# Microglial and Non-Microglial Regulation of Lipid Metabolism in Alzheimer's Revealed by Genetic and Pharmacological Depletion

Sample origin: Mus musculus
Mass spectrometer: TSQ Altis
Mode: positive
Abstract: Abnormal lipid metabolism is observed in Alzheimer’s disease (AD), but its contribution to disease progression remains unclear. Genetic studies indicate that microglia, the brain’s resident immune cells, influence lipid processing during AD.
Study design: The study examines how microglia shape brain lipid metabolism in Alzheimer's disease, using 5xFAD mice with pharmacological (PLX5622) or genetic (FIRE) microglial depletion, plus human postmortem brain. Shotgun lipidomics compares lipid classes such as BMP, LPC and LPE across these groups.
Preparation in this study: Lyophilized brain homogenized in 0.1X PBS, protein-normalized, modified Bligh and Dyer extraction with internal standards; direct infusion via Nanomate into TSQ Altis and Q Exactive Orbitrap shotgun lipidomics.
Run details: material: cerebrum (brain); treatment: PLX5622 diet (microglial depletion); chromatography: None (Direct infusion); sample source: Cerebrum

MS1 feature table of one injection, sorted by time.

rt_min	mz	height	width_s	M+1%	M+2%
1.56	939.4	2.3e5	31	-	-
1.56	621.5	2.3e5	9	-	-
1.56	718.8	1.9e5	6	-	-
1.56	984.1	1.9e5	7	-	-
1.56	635.0	1.8e5	13	-	-
1.56	927.0	1.6e5	23	-	-
1.56	684.8	1.6e5	8	-	-
1.56	619.6	1.5e5	14	-	-
1.58	730.9	5.3e5	10	-	-
1.58	704.6	3.3e5	4	-	-
1.58	745.3	3.0e5	10	-	-
1.58	869.2	2.6e5	7	-	-
1.58	906.4	2.3e5	15	-	-
1.58	691.7	2.2e5	8	-	-
1.58	981.8	2.2e5	31	-	-
1.58	959.1	2.0e5	12	-	-
1.58	961.1	2.0e5	8	-	-
1.58	715.0	1.9e5	11	-	-
1.59	777.8	1.0e6	7	-	-
1.59	979.5	2.7e5	46	-	-
1.59	948.8	2.0e5	18	-	-
1.59	992.3	1.5e5	6	-	-
1.60	826.2	5.3e5	6	-	-
1.60	651.7	2.7e5	27	-	-
1.60	971.1	2.1e5	5	-	-
1.60	954.6	1.8e5	9	-	-
1.60	928.0	1.7e5	5	-	-
1.60	915.3	1.5e5	5	-	-
1.60	610.6	9.5e4	6	-	-
1.62	746.4	8.6e5	13	-	-
1.62	686.7	2.3e5	28	-	-
1.62	721.0	2.1e5	6	-	-
1.62	880.2	1.9e5	9	-	-
1.62	919.1	1.4e5	5	-	-
1.63	903.4	2.1e5	7	-	-
1.63	974.3	2.1e5	26	-	-
1.63	932.9	1.9e5	9	-	-
1.63	980.4	1.7e5	21	-	-
1.63	872.3	1.5e5	6	-	-
1.64	892.6	2.6e5	24	-	-
